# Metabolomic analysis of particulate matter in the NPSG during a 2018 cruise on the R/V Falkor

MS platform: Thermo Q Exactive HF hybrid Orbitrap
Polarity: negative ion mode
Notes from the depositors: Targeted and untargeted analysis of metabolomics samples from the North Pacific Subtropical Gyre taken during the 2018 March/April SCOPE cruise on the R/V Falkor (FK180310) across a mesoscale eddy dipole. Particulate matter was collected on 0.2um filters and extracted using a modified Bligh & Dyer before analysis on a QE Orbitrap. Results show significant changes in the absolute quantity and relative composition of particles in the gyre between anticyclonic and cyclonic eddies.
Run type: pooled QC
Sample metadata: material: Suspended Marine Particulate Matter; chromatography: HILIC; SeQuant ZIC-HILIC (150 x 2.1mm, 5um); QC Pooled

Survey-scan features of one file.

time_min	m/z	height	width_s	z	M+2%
11.80	145.051	6.9e5	5	-	-
11.82	109.040	9.6e5	10	-	-
11.83	212.075	1.1e7	717	-	-
11.91	213.078	1.2e6	687	-	-
11.93	60.983	1.0e6	21	-	-
11.99	60.981	7.5e5	9	-	-
12.09	103.002	8.8e5	13	-	-
12.12	90.970	1.6e6	65	-	-
12.18	76.990	1.1e6	43	-	-
12.20	60.982	9.5e5	4	-	-
12.37	107.035	1.5e6	11	-	-
12.46	60.870	6.3e5	15	-	-
12.55	90.970	1.7e6	26	-	-
12.55	60.983	1.1e6	22	-	-
12.58	61.001	7.9e5	10	-	-
12.71	61.001	1.1e6	55	-	-
12.75	96.969	1.2e6	34	-	-
12.79	60.983	9.9e5	16	-	-
12.82	106.040	5.6e6	4	-	-
12.82	107.035	1.5e6	4	-	-
12.82	83.024	1.2e6	5	-	-
12.82	132.056	1.1e6	4	-	-
12.82	91.029	9.1e5	4	-	-
12.84	62.996	6.2e6	220	-	-
12.84	171.991	1.5e6	5	-	-
12.85	118.941	1.3e6	5	-	-
12.85	61.001	8.6e5	5	-	-
12.88	216.897	7.1e6	51	-	-
12.91	414.829	8.4e5	22	-	-
12.91	95.983	8.2e5	9	-	-
12.93	106.040	5.8e6	4	-	-
12.93	176.997	3.5e6	5	-	-
12.93	107.035	2.1e6	4	-	-
12.93	140.976	1.2e6	9	-	-
12.96	314.865	4.4e7	29	1	23
12.96	79.956	9.8e6	24	-	-
12.96	97.205	2.1e6	16	-	-
12.96	96.714	1.9e6	13	-	-
12.96	532.769	1.9e6	28	1	57
12.96	510.799	1.0e6	21	-	-
12.96	100.959	7.9e5	25	-	-
12.96	332.838	6.9e5	28	-	-
12.97	96.959	1.9e9	29	1	5
12.97	194.927	2.9e8	28	-	-
12.97	196.923	2.7e7	28	-	-
12.97	97.958	1.5e7	25	-	-
12.97	505.856	1.1e6	7	-	-
12.97	81.952	1.1e6	6	-	-
12.97	620.851	6.3e5	17	-	-
12.99	196.931	4.9e6	31	-	-
12.99	292.895	3.3e6	15	-	-
12.99	107.944	1.4e6	9	-	-
12.99	625.793	8.9e5	17	-	-
12.99	95.951	6.5e5	27	-	-
12.99	227.307	6.5e5	17	-	-
13.00	195.926	4.8e6	25	-	-
13.00	96.976	2.6e6	22	-	-
13.00	96.888	8.1e5	21	-	-
13.03	330.842	4.1e6	31	-	-
13.03	642.820	7.0e5	13	-	-
13.05	412.832	2.7e6	26	-	-
13.05	195.931	9.5e5	19	-	-
13.05	81.952	8.9e5	17	-	-
13.05	227.310	7.1e5	13	-	-
13.06	198.918	6.4e5	18	-	-
13.08	176.916	3.2e6	28	-	-
13.08	61.987	2.5e6	84	-	-
13.08	96.908	1.9e6	14	-	-
13.08	97.008	1.4e6	13	-	-
13.08	318.857	1.1e6	27	-	-
13.08	174.937	1.1e6	41	-	-
13.08	60.967	7.2e5	15	-	-
13.08	98.966	6.7e5	22	-	-
13.09	61.001	1.1e6	31	-	-
13.17	216.909	4.3e6	43	-	-
13.20	106.040	6.6e6	4	-	-
13.20	176.997	2.5e6	6	-	-
13.20	83.024	1.7e6	5	-	-
13.20	109.040	1.5e6	5	-	-
13.20	91.029	9.1e5	6	-	-
13.21	60.983	9.8e5	5	-	-
13.21	434.815	6.9e5	33	-	-
13.23	96.714	1.5e6	6	-	-
13.26	232.874	1.0e6	51	-	-
13.30	218.894	1.4e6	51	-	-
13.30	60.983	1.0e6	21	-	-
13.35	96.977	1.2e6	14	-	-
13.36	217.897	1.1e6	51	-	-
13.38	98.966	7.8e5	35	-	-
13.44	152.917	1.1e6	62	-	-
13.44	96.714	8.5e5	7	-	-
13.45	61.115	6.8e5	5	-	-
13.45	60.870	6.2e5	11	-	-
13.47	137.940	1.2e6	52	-	-
13.50	138.937	1.2e6	22	-	-
13.54	118.941	2.1e6	33	-	-
13.57	60.870	6.7e5	13	-	-
13.57	61.115	6.7e5	28	-	-
13.59	94.979	2.0e6	43	-	-
13.59	138.937	1.1e6	18	-	-
